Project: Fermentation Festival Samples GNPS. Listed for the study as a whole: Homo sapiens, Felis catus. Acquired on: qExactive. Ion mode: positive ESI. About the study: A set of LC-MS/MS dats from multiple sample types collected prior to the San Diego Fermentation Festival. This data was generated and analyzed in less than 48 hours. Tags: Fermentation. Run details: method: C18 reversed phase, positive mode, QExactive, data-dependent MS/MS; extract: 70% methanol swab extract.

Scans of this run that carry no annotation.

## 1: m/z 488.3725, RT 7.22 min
{"peak_mz": [107.0857,109.0652,109.1013,111.0441,121.1013,123.1167,133.1013,137.1326,149.1322,151.0753,161.1321,191.1792,195.1373,217.1946,231.2103,347.2210,375.2517,387.2529,425.3405,435.3230,453.3378,471.3460], "ab": [9,8,11,7,15,10,4,7,4,12,4,4,11,11,78,4,13,4,24,4,12,100]}

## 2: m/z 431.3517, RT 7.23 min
{"peak_mz": [107.0859,109.1014,111.1171,121.1012,123.1172,133.1009,135.1168,137.1323,145.1010,147.1164,149.1322,159.1168,163.1478,177.1637,255.1736,273.1846,275.2729,287.2001,367.3349,395.3252,413.3304,413.3799], "ab": [26,31,16,40,23,21,64,14,18,20,25,19,44,22,14,15,100,22,17,26,28,25]}

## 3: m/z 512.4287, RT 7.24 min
{"peak_mz": [108.0808,109.1017,110.0965,111.0807,120.0809,121.0648,126.0914,133.0858,138.0912,139.0751,156.1017,174.1123,311.2955,476.4081,494.4196,494.4918,512.4326], "ab": [4,2,9,6,8,9,23,3,100,17,76,29,2,6,58,3,42]}

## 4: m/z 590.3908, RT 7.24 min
{"peak_mz": [111.1170,121.1011,123.9664,125.0963,126.8530,133.0860,177.0746,177.1122,257.0288,261.1454,283.1737,334.1706,453.3461,493.4080,497.3195], "ab": [4,4,3,4,3,100,4,31,5,4,5,6,4,4,4]}

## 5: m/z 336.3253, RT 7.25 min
{"peak_mz": [100.0760,105.0703,107.0858,109.1014,111.1171,114.0915,119.0854,121.1012,123.1169,128.1069,133.1010,135.1167,137.1323,147.1167,149.1323,151.1476,161.1323,163.1474,175.1483,301.2879,319.2987,336.3252], "ab": [18,15,21,95,25,24,20,43,51,16,30,50,27,28,30,16,23,15,17,43,100,17]}

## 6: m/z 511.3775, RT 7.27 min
{"peak_mz": [105.0701,107.0857,109.1014,119.0856,121.1013,133.1011,135.1167,147.1166,161.1322,163.1478,173.1323,175.1479,177.1635,187.1478,189.1635,201.1634,203.1792,215.1791,229.1946,281.2257,391.3350,451.3559], "ab": [17,23,35,35,28,44,19,41,33,16,22,82,18,58,50,64,100,26,15,16,31,15]}

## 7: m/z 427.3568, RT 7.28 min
{"peak_mz": [107.0857,109.1014,121.1012,123.1169,133.1011,135.1167,137.1322,147.1167,149.1323,153.0909,161.1322,163.1481,167.1064,191.1794,203.1792,205.1948,217.1948,231.2103,303.2319,386.2370,409.3456,427.3565], "ab": [31,100,57,32,16,39,24,20,46,22,14,17,15,14,15,86,26,21,14,15,19,60]}

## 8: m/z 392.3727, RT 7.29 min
{"peak_mz": [107.0707,133.0858,149.0232,150.0265,151.0963,167.0338,168.0372,351.1998], "ab": [4,21,100,50,35,5,3,2]}

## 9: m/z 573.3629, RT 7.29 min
{"peak_mz": [139.0388,165.0179,167.0338,183.0286,211.0235,239.0178,257.0287,397.3456], "ab": [2,6,4,10,13,5,100,11]}

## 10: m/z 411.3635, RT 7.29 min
{"peak_mz": [107.0857,109.0650,109.1014,121.1012,123.1170,133.1010,135.1167,145.1008,147.1166,149.1324,157.1008,159.1165,161.1322,173.1322,187.1479,199.1478,201.1635,211.1481,253.1949,255.2098,393.3517,411.3620], "ab": [28,28,51,29,29,30,29,28,42,24,37,69,61,50,26,28,27,25,25,24,84,100]}

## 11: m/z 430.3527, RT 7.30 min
{"peak_mz": [109.1014,111.1172,113.0599,115.0756,121.1010,123.1171,125.0597,137.1323,143.0701,253.2527], "ab": [16,4,5,9,3,11,100,4,61,10]}

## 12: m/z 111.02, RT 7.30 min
{"peak_mz": [102.9565,106.0152], "ab": [100,40]}

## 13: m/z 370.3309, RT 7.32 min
{"peak_mz": [105.0696,107.0857,109.1013,111.1168,121.1012,122.0867,123.1168,125.0596,135.1167,137.1329,149.1325,221.2265,239.2363,289.2885,307.2992,317.2837,335.2940,352.3001,353.3043], "ab": [3,3,25,3,5,3,16,3,12,4,3,3,16,17,36,11,100,3,17]}

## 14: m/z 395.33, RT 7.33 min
{"peak_mz": [105.0701,107.0859,109.1013,111.1170,119.0856,121.1012,123.1170,131.0855,133.1010,135.1167,145.1009,147.1166,149.1322,157.1012,159.1165,161.1323,173.1324,199.1478,213.1630,241.1946,251.1799,255.2095], "ab": [28,23,31,16,19,21,24,21,59,23,71,55,14,19,100,23,33,30,32,17,13,22]}

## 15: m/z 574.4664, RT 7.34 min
{"peak_mz": [108.0812,109.0650,111.0809,121.1003,124.0754,125.0596,126.0914,133.0858,136.0754,137.0596,142.0860,154.0861,155.0699,172.0966,190.1071,208.1183,378.3723,384.3821,502.4253,520.4354,538.4455,556.4548], "ab": [8,6,8,3,6,2,6,5,20,38,28,100,20,76,37,5,5,5,3,13,65,35]}

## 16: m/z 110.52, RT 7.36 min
{"peak_mz": [110.0715], "ab": [100]}

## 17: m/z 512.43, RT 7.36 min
{"peak_mz": [110.0968,111.0806,119.0855,120.0807,121.0646,126.0913,133.1012,138.0912,139.0750,142.0860,154.0859,156.1016,174.1121,458.3971,476.4083,494.4196,512.4351], "ab": [4,3,4,8,7,27,3,100,16,2,7,58,21,2,8,45,32]}

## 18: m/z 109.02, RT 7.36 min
{"peak_mz": [109.0650,109.0764,109.1014], "ab": [40,71,100]}

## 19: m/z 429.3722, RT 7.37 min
{"peak_mz": [105.0701,107.0857,109.1013,111.1170,121.1011,123.1169,133.1009,135.1167,145.1010,147.1166,149.1323,157.1010,159.1166,161.1323,185.1324,187.1482,239.1790,253.1946,271.2054,393.3507,411.3624,429.3748], "ab": [22,24,38,18,25,24,26,26,21,29,26,29,38,23,19,18,22,29,29,100,83,29]}

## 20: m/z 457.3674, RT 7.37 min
{"peak_mz": [109.1014,121.1013,123.1169,133.1008,135.1166,137.1324,165.0905,175.1479,189.1635,191.1792,221.1532,243.2103,245.2259,289.2159,301.2155,303.2309,315.2311,343.2617,393.3507,411.3618,421.3456,439.3564], "ab": [14,9,12,6,8,32,6,16,6,7,12,43,9,6,28,13,9,8,15,45,13,100]}

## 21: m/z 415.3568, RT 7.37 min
{"peak_mz": [105.0700,107.0858,109.1013,111.1173,119.0856,121.1011,133.1012,135.1166,145.1012,147.1165,149.1323,157.1010,159.1168,161.1324,163.1482,175.1470,201.1632,239.1797,369.3504,379.3369,397.3457,415.3566], "ab": [10,36,25,11,11,16,15,19,10,15,14,10,12,14,6,10,6,6,10,27,48,100]}

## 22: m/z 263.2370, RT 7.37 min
{"peak_mz": [105.0699,107.0858,109.1014,119.0855,121.1012,123.0805,123.1168,133.1011,135.1165,137.1325,147.1167,149.1323,151.1480,161.1320,163.1483,165.1636,175.1479,179.1794,182.1326,245.2256,263.2361], "ab": [12,23,56,28,24,6,32,36,27,7,24,29,10,10,11,10,23,7,5,100,84]}

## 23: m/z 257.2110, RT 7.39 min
{"peak_mz": [103.0757,109.1014,117.0913,121.1008,123.1166,131.1061,147.1161,163.1474,165.1637,183.1740,185.8339,201.1846,257.2101], "ab": [14,52,3,2,12,2,2,2,3,21,2,28,100]}

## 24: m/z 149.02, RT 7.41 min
{"peak_mz": [105.0338,107.0856,121.0286,121.1012,131.0488,149.0233], "ab": [60,5,17,3,2,100]}

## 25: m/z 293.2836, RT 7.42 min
{"peak_mz": [107.0857,109.1014,111.1170,121.1013,123.0805,123.1167,133.1012,135.1167,137.0955,137.1326,149.0957,149.1323,151.1116,161.0962,163.1115,163.1479,177.1268,177.1634,223.1324,275.2006,275.2723,293.2826], "ab": [31,24,9,28,2,14,3,100,2,3,3,29,33,2,2,26,6,15,2,3,6,10]}

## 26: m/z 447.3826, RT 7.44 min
{"peak_mz": [105.0700,107.0860,109.1013,111.1171,119.0859,121.1012,135.1168,145.1010,147.1171,149.1321,157.1008,159.1171,163.1477,175.1118,253.1936,257.1898,271.2053,303.2677,383.3686,393.3513,411.3617,429.3723], "ab": [15,23,34,18,16,18,25,16,25,26,21,20,15,21,23,15,16,20,19,53,100,67]}

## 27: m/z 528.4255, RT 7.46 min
{"peak_mz": [101.0600,105.0702,107.0859,109.0649,109.1013,111.1171,119.0853,121.1014,123.1168,129.0545,131.0853,133.1016,145.1009,149.0961,163.1116,167.1054,173.0955,191.1062,209.1170,267.2684,285.2787,353.3042], "ab": [47,10,12,11,26,13,12,17,15,27,14,6,24,23,52,8,21,100,46,26,7,77]}

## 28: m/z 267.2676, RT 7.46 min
{"peak_mz": [109.1014,111.1169,123.1169,125.0954,137.1326,141.0320,161.1327,211.1490,249.1484], "ab": [100,16,29,3,11,3,4,3,3]}

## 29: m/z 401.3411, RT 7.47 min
{"peak_mz": [105.0702,107.0856,109.1013,111.1169,119.0855,121.1014,123.1170,133.1013,135.1171,137.1320,147.1163,149.1324,157.1007,159.1165,161.1322,163.1474,173.1325,175.1114,175.1475,365.3197,383.3302,401.3394], "ab": [13,20,28,11,14,17,16,14,21,8,11,18,9,13,20,10,11,12,15,24,40,100]}

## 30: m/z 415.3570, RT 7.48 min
{"peak_mz": [107.0856,109.1014,111.1170,121.0648,121.1012,123.1167,133.1012,135.1167,145.1011,147.1164,149.1321,157.1010,159.1166,161.1322,171.1162,175.1114,177.1269,199.1477,211.1482,379.3351,397.3458,415.3556], "ab": [17,33,14,27,17,21,17,17,16,19,12,23,24,17,13,17,14,15,15,63,100,61]}

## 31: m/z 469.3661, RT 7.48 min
{"peak_mz": [107.0858,109.1013,121.1014,123.1169,133.1013,135.1163,137.1324,149.1323,161.1321,171.1163,173.1318,175.1481,177.1638,179.1792,189.1635,199.1479,201.1633,203.1792,351.3049,391.3370,409.3456,469.3627], "ab": [7,20,8,21,6,8,55,8,6,10,11,6,6,8,6,6,10,5,13,7,24,100]}

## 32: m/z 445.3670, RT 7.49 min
{"peak_mz": [107.0857,109.1014,111.1169,121.1012,123.1168,133.1011,135.1168,145.1010,147.1167,159.1162,173.1324,241.1943,245.1533,251.1794,255.1737,269.1894,273.1844,287.1998,381.3511,391.3349,409.3455,427.3562], "ab": [50,57,30,37,36,29,36,42,33,33,30,27,30,38,42,76,45,100,33,42,84,95]}

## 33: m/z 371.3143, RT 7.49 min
{"peak_mz": [101.0600,111.0442,129.0545,147.0652,285.0093,353.3071], "ab": [84,100,55,14,20,5]}

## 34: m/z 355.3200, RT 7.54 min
{"peak_mz": [107.0859,109.1014,111.1167,117.0729,119.0855,121.1012,123.1168,131.0887,133.1009,135.1166,137.1324,141.1276,147.1166,149.1321,151.1114,161.1322,175.1480,245.2260,263.2363,285.0091,308.8994,309.3150], "ab": [6,33,18,5,11,11,28,5,16,10,11,23,4,4,5,6,5,5,4,5,15,100]}

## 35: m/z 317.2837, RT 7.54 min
{"peak_mz": [107.0858,109.1013,121.1013,123.1168,133.1010,135.1168,137.1325,147.1167,149.1323,159.1165,161.1322,163.1479,173.1323,175.1478,189.1633,191.1793,203.1789,215.1793,217.1948,243.2098,299.2728,317.2835], "ab": [27,50,34,27,20,30,23,30,48,32,31,32,29,24,32,24,20,23,54,20,86,100]}

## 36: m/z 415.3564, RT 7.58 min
{"peak_mz": [107.0858,109.1015,111.1169,121.1007,123.1170,135.1166,145.1009,147.1169,149.1322,157.1012,159.1166,163.1114,163.1470,173.1328,175.1116,185.1322,229.1581,253.1943,271.2056,379.3351,397.3454,415.3563], "ab": [3,5,2,2,3,3,3,3,3,3,6,2,2,3,8,2,2,4,3,13,23,100]}

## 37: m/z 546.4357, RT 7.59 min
{"peak_mz": [107.0857,109.1014,111.1169,123.1171,125.0961,135.0800,143.1063,153.0909,171.1012,189.1118,227.1274,245.1380,267.2674,341.3044,511.3988], "ab": [6,9,3,4,37,3,3,3,15,54,100,37,3,50,41]}

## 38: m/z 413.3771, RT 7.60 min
{"peak_mz": [105.0701,109.1013,123.1168,133.1010,135.1167,145.1009,147.1165,149.1323,159.1165,161.1321,173.1322,175.1478,177.1270,187.1477,199.1477,201.1634,213.1634,227.1788,241.1945,255.2101,395.3665,413.3773], "ab": [16,22,14,21,19,26,29,17,85,47,34,15,18,19,22,15,28,13,15,28,100,22]}

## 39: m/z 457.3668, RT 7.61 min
{"peak_mz": [107.0860,109.1014,111.1170,119.0854,121.1012,123.1171,133.1009,135.1164,137.1321,147.1165,149.1326,161.1322,163.1478,175.1480,177.1635,201.1634,205.1944,219.1738,287.2364,301.2510,439.3581,457.3670], "ab": [24,38,11,13,27,32,14,24,13,18,15,17,18,13,12,18,7,19,26,12,30,100]}

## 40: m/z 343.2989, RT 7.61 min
{"peak_mz": [107.0857,109.1014,111.0807,113.0961,119.0855,121.1012,123.1169,135.1167,147.1167,149.1322,161.1322,163.0751,163.1478,175.1477,177.1632,191.1785,203.1793,215.1788,229.1944,285.2569,325.2879,343.2989], "ab": [40,61,39,23,25,47,39,48,29,51,43,25,40,31,25,24,25,28,28,92,96,100]}

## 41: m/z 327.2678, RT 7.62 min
{"peak_mz": [107.0857,109.1014,119.0856,121.1013,123.1168,133.1009,135.1170,145.1008,147.1169,149.1322,159.1158,163.1482,173.1322,175.1481,187.1481,189.1636,201.1632,205.1584,219.1733,241.1946,309.2569,327.2681], "ab": [51,96,26,86,27,58,25,19,19,20,31,19,22,48,32,28,23,38,20,32,32,100]}

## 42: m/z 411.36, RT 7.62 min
{"peak_mz": [107.0858,109.0650,109.1014,111.1170,121.1013,123.1169,135.1169,137.1323,147.1168,149.0958,149.1324,157.1010,159.1163,161.0958,161.1324,163.1112,163.1480,175.1119,177.1635,275.2728,393.3516,411.3615], "ab": [5,3,7,4,6,4,7,3,3,3,5,4,4,7,3,4,10,6,5,12,7,100]}

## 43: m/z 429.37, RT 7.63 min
{"peak_mz": [107.0859,109.1014,111.1171,121.1014,123.1169,133.1010,145.1011,147.1168,149.1325,157.1010,159.1167,177.1268,199.1479,213.1634,229.1584,239.1792,253.1944,257.1898,271.2052,393.3510,411.3622,429.3717], "ab": [14,19,13,12,11,11,13,12,12,12,17,14,14,11,11,11,17,11,16,48,74,100]}

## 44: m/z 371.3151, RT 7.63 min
{"peak_mz": [101.0600,111.0443,129.0546,147.0650], "ab": [53,89,100,28]}

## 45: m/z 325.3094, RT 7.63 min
{"peak_mz": [107.0857,109.1014,111.0807,111.1171,115.0755,121.1013,123.1169,125.0961,129.0910,135.1167,139.1116,143.1068,149.1324,153.1273,163.1479,167.1430,177.1636,181.1584,191.1792,195.1745,219.2105,233.2273], "ab": [58,62,46,43,42,66,38,66,32,82,69,20,100,73,78,42,47,30,24,21,20,21]}

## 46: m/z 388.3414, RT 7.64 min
{"peak_mz": [101.0600,111.0443,129.0546,147.0650], "ab": [32,63,100,52]}

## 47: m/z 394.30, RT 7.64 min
{"peak_mz": [149.0233,150.0266,151.0280,152.0309,157.1011,158.1044,159.1172,160.1195,168.0364,199.1485,214.1670,281.1721,282.1733,283.9778,394.3005], "ab": [27,32,38,12,4,2,1,2,1,1,1,2,7,1,100]}

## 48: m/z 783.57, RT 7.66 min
{"peak_mz": [189.0153,281.1726,301.1406,393.2968,413.2659], "ab": [2,4,12,100,50]}

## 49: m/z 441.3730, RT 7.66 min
{"peak_mz": [107.0857,109.1014,111.1170,119.0856,121.1012,123.1170,133.1009,135.1167,137.1322,147.1168,149.1324,161.1325,163.1481,175.1478,177.1635,189.1633,191.1789,201.1633,203.1791,231.2101,405.3512,423.3624], "ab": [52,94,25,31,60,43,36,58,29,35,45,38,31,35,28,25,25,45,33,36,43,100]}

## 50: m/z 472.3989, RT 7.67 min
{"peak_mz": [107.0855,109.1013,111.0806,113.0599,123.1169,135.0805,153.0907,171.1012], "ab": [3,3,100,20,3,9,76,3]}

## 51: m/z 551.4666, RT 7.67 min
{"peak_mz": [105.0701,107.0857,109.1013,119.0856,121.1013,123.1169,125.0961,133.1007,135.1168,137.0958,139.1113,147.1170,149.1323,151.1122,161.1326,165.1277,177.1276,179.1430,249.2205,259.2058,277.2159,295.2255], "ab": [20,43,70,37,47,29,34,38,36,52,32,26,32,30,36,22,30,18,30,17,100,49]}

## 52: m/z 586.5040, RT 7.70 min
{"peak_mz": [105.0700,107.0857,109.1013,119.0858,121.1012,123.1169,125.0961,133.1010,135.1168,137.0955,147.1168,149.1323,151.1115,161.1324,163.1116,179.1430,189.1122,241.1946,249.2206,259.2047,277.2157,295.2261], "ab": [11,15,28,10,16,13,21,15,15,12,15,15,22,16,11,14,20,11,17,11,100,41]}

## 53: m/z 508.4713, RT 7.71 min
{"peak_mz": [105.0703,107.0858,109.0650,109.1015,119.0857,121.1014,123.1170,133.1010,200.2002,228.2325,252.2322,252.2684,262.2528,263.2359,268.2629,280.2630,290.2837,298.2738,308.2941,326.3052,467.3482,490.4612], "ab": [3,5,5,8,3,5,3,3,2,7,9,3,19,18,3,100,3,25,22,5,6,7]}

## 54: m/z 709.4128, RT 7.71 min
{"peak_mz": [107.0856,149.0959,192.1042,391.8585,413.2876,523.2143,542.7377,551.2795,579.2768,597.2857,607.3452,635.3391,653.3491,709.4095], "ab": [1,1,1,1,1,5,1,1,18,4,4,3,28,100]}

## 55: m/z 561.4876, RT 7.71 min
{"peak_mz": [105.0702,107.0858,109.0651,109.1013,111.1170,119.0857,121.1012,123.1168,125.0964,133.0860,133.1010,135.1167,137.1323,147.1164,149.1325,161.1323,163.1483,175.1483,245.2268,263.2352,277.1406,447.3452], "ab": [36,41,14,100,50,51,61,52,14,66,82,34,18,60,39,57,18,33,38,16,20,15]}

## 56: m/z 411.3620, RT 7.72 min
{"peak_mz": [109.1013,111.1171,121.1014,123.1169,133.1010,145.1008,147.1166,157.1010,159.1165,161.1321,171.1165,175.1116,185.1321,197.1322,199.1479,211.1478,225.1634,229.1587,239.1787,253.1946,393.3510,411.3627], "ab": [18,13,11,11,12,12,11,36,23,11,11,13,11,11,14,19,14,12,14,19,98,100]}

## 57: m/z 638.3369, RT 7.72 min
{"peak_mz": [121.1015,159.0804,193.0408,213.1641,215.1425,223.0515,241.0620,243.1744,271.2051,279.1140,297.1252,311.2931,335.1764,397.0587,433.1530,453.1219,509.1844,565.2471,621.3094], "ab": [2,4,3,4,11,39,5,4,19,34,5,2,16,8,7,51,100,9,23]}

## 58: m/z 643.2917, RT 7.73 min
{"peak_mz": [112.0481,121.1009,163.1109,317.1711,341.3658,380.1918,381.0298,411.3592,643.2902], "ab": [3,5,3,12,3,4,3,6,100]}

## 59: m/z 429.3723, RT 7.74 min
{"peak_mz": [107.0857,109.1014,111.1170,121.1012,123.1168,135.1167,145.1010,147.1166,149.0959,149.1323,157.1010,159.1166,163.1116,173.1322,175.1115,185.1323,229.1583,253.1945,271.2051,393.3509,411.3614,429.3720], "ab": [4,7,4,4,5,6,4,5,4,4,6,8,4,4,13,4,5,6,5,18,35,100]}

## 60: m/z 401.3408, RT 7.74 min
{"peak_mz": [107.0859,109.0649,109.1013,111.1170,119.0855,121.1014,123.1168,133.1012,135.1168,137.1326,149.1324,161.0956,161.1322,163.1480,177.1634,189.1634,191.1792,243.1733,273.2568,275.2728,383.3286,401.3408], "ab": [18,7,18,11,9,30,12,12,83,9,22,7,7,32,21,7,8,14,13,100,15,65]}

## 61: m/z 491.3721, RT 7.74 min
{"peak_mz": [109.1010,119.0860,123.0804,147.0798,161.0962,189.0909,207.1010,235.1302,491.3723], "ab": [3,4,4,6,30,27,12,90,100]}

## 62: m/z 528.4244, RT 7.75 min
{"peak_mz": [101.0599,105.0705,109.0653,109.1013,119.0858,121.1013,123.0804,127.0746,129.0552,131.0854,135.1168,145.1013,149.0960,163.1114,167.1064,173.0963,179.1067,181.1219,191.1068,209.1170,227.1277,493.3859], "ab": [18,3,3,10,15,10,3,3,11,5,5,10,18,20,37,6,3,8,35,100,9,3]}

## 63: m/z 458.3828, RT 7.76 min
{"peak_mz": [109.1013,111.1170,113.0597,115.0756,123.1168,125.0597,125.1327,137.1326,143.0702,149.0962,281.2841,440.4078], "ab": [18,10,4,9,8,100,4,6,71,3,8,9]}
